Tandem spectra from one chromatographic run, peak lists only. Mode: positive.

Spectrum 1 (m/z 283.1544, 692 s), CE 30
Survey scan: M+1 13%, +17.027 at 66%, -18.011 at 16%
#mass/charge,abundance [%]
52.5860,82
63.4482,92
70.4378,88
71.3396,86
99.8330,83
187.7858,97
253.2323,100

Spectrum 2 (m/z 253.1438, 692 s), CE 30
#mass/charge,abundance [%]
52.5616,100
54.2840,87
62.5240,84
74.9248,94
175.0341,96
204.2449,91
215.4245,93

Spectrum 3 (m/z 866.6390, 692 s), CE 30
#mass/charge,abundance [%]
103.1047,15
158.9027,16
184.0733,100
243.7266,16

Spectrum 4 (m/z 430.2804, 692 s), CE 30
#mass/charge,abundance [%]
78.9726,58
87.0121,62
88.1120,100
91.8621,64
268.1058,59

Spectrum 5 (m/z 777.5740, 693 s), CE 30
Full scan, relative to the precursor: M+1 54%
#mass/charge,abundance [%]
171.7870,29
184.0739,100
490.3290,73
491.3393,35
503.4268,27

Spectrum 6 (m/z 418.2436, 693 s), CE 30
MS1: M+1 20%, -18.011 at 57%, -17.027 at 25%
#mass/charge,abundance [%]
60.0117,94
74.1055,89
118.9268,91
131.8349,100

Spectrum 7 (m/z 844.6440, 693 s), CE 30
#mass/charge,abundance [%]
146.9819,38
184.0740,100
210.1733,18
245.0191,17
269.2420,19
420.2189,17
445.1677,19
649.9491,20
662.5208,41
786.5170,20

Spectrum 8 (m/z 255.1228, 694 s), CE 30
#mass/charge,abundance [%]
126.6682,100
127.1294,85

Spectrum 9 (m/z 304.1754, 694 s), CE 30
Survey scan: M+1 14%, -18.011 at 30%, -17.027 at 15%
#mass/charge,abundance [%]
61.0803,92
137.7483,91
210.7554,100

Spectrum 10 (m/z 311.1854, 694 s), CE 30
#mass/charge,abundance [%]
52.8732,98
111.5206,100
114.7450,99
221.0580,90
228.3342,97

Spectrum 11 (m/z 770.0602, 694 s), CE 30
#mass/charge,abundance [%]
86.0963,10
125.0001,1
146.9816,28
184.0732,100
185.0774,3
194.9920,1
337.6772,1
490.3289,5
491.3363,1
564.5068,4
565.5041,2
575.5075,5
586.4923,7
587.4930,2
597.4893,5
598.4945,2
647.4724,1
710.4859,4
721.4786,3
722.4825,2
758.5624,2

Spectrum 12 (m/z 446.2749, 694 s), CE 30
#mass/charge,abundance [%]
53.0691,100
68.9000,79
111.1052,92
239.7830,92
382.0353,81

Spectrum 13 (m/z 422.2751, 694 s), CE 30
#mass/charge,abundance [%]
337.3354,80
351.0949,86
351.7820,79
380.2824,100

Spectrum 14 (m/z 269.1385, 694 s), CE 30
#mass/charge,abundance [%]
73.3107,87
106.1087,91
109.4233,82
121.1016,94
123.0806,100

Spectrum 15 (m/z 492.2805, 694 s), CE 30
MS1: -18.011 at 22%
#mass/charge,abundance [%]
61.4965,92
62.4574,85
69.8355,76
76.8257,100
181.8251,83
471.0247,98

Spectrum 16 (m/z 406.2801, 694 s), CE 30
#mass/charge,abundance [%]
60.0140,75
65.8890,75
88.1116,100
134.1378,77
167.0561,88
221.1260,85
302.8979,88

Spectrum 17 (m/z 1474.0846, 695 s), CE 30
#mass/charge,abundance [%]
184.0732,100
185.2340,2
396.2322,2
578.9197,2
746.5662,2
758.5723,9

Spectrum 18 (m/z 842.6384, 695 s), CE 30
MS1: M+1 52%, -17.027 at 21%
#mass/charge,abundance [%]
184.0733,100
208.8701,5
490.3300,6
521.2705,5

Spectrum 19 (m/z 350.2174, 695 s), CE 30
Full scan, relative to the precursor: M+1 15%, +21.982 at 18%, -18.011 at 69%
#mass/charge,abundance [%]
50.2588,100
121.1460,84
125.3598,98
142.2259,89

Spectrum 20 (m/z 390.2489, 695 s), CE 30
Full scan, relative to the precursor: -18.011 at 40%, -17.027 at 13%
#mass/charge,abundance [%]
63.8892,13
88.1119,16
149.0232,100
277.2302,12

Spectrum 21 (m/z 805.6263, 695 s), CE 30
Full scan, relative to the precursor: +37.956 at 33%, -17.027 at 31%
#mass/charge,abundance [%]
86.0968,8
123.9117,7
146.9820,27
184.0734,100
185.0780,11
199.1474,8
234.7774,9
576.3306,8
601.5225,9
623.5051,27
747.5065,8

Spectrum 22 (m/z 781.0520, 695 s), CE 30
#mass/charge,abundance [%]
83.0855,1
86.0963,21
95.0854,4
97.1009,1
109.1009,2
121.1010,2
123.1164,1
135.1167,2
146.9817,100
147.9852,2
184.0737,2
453.2383,5
454.2435,1
490.3267,2
575.5035,27
576.5063,10
597.4852,45
598.4887,18
721.4774,25
722.4810,11

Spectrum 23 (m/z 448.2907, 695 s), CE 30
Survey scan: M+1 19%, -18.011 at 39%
#mass/charge,abundance [%]
57.8015,82
88.1121,100
105.3624,87
147.1768,64
381.4785,62

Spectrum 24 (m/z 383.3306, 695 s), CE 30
#mass/charge,abundance [%]
55.2547,29
55.8051,29
57.1816,30
65.9704,38
81.2588,31
88.4712,31
156.7572,29
250.7489,33
383.3304,100

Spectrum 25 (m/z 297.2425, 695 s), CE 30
#mass/charge,abundance [%]
82.7190,95
84.8386,100
161.7532,79
244.2839,80
269.1451,86
269.4716,84
276.6339,78
279.2318,85

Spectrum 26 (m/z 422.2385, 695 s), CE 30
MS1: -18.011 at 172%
#mass/charge,abundance [%]
82.7960,92
97.8084,84
104.4193,90
190.4648,100
199.9749,89

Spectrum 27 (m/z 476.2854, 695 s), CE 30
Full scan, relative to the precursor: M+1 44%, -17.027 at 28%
#mass/charge,abundance [%]
66.9246,97
190.0734,83
313.2888,86
349.0005,81
422.8804,100
454.0646,100

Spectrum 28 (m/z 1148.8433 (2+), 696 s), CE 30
#mass/charge,abundance [%]
184.0732,100
185.0778,10
490.3297,15
491.3350,5
575.4999,10
577.3504,5
597.4868,15
721.4787,15
758.5769,14
759.5789,9
780.5512,33
781.5496,12
1517.1483,5

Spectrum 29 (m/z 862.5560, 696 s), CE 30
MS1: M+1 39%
#mass/charge,abundance [%]
90.9856,14
146.9818,60
184.0732,83
439.3101,15
575.5034,38
597.4823,72
628.1187,13
721.4763,72
737.3206,14
780.5511,100

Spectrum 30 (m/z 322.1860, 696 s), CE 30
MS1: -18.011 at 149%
#mass/charge,abundance [%]
87.4130,99
114.5342,99
182.8293,97
215.0979,100

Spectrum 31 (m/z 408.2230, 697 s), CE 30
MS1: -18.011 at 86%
#mass/charge,abundance [%]
53.0264,100
53.0671,89
55.0546,84
55.9980,92
83.1169,94
83.9495,88
87.0844,91
106.1269,92
111.1234,97
112.9756,95
150.1700,94
153.1891,94
153.9386,89
157.8256,95
161.8597,87
163.9284,83
170.1402,91
183.9742,95
195.1233,83
207.1356,93
208.1692,87
222.1558,93
227.1060,84
259.7693,85
300.2119,91
311.8155,97
328.1071,87
328.8409,84
332.0578,85
346.9882,92
349.2195,85
350.3489,88
354.6875,95
366.8811,95
380.4023,83
385.0089,100

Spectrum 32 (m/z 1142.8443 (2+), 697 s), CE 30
#mass/charge,abundance [%]
184.0731,100
374.9300,18
621.3594,19
780.5591,32
854.4003,22

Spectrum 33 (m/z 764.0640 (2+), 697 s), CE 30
#mass/charge,abundance [%]
151.8084,11
168.5925,10
177.3319,12
184.0736,100
185.0772,27
186.0779,28
385.0847,12
803.4854,12
803.6863,11
858.2070,11

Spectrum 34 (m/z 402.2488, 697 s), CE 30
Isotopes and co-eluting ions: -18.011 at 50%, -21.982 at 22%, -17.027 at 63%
#mass/charge,abundance [%]
73.0720,79
102.1276,100
107.4419,93
117.4798,75

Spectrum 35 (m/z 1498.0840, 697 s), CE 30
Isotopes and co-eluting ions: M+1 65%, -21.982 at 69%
#mass/charge,abundance [%]
184.0732,100
219.2583,2
249.0449,2
406.1051,2
758.5679,12
1112.8558,2

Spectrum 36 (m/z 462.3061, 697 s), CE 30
#mass/charge,abundance [%]
88.1117,100
97.0643,95
102.0574,86
334.3634,85

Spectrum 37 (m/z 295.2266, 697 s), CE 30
#mass/charge,abundance [%]
52.2950,97
101.5321,100
105.0232,100
188.0325,90

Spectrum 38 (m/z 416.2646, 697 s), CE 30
#mass/charge,abundance [%]
54.3216,52
56.3469,50
56.8371,52
59.1904,53
63.7696,53
81.5425,52
88.1118,100
107.3018,51
111.5724,59
126.1146,67
128.2603,47
191.3304,56
261.8746,60

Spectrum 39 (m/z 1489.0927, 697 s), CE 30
#mass/charge,abundance [%]
184.0733,100
184.9122,7
185.0773,19
215.1466,8
583.9222,8
1473.1868,8

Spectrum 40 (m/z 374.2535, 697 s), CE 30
#mass/charge,abundance [%]
55.3892,79
58.3805,77
88.1120,100
106.6670,83

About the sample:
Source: Caenorhabditis elegans
Instrument: Thermo Orbitrap ID-X Tribrid
Study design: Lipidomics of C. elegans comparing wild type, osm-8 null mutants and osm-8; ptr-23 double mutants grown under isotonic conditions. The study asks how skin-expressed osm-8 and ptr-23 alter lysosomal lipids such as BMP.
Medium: NGM plates with OP50, 51 mM NaCl
Material: whole worms (day 1 adults)
Genotype: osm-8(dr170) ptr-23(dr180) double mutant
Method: positive mode lipidomics, C18
Time: day 1 adult
Dataset: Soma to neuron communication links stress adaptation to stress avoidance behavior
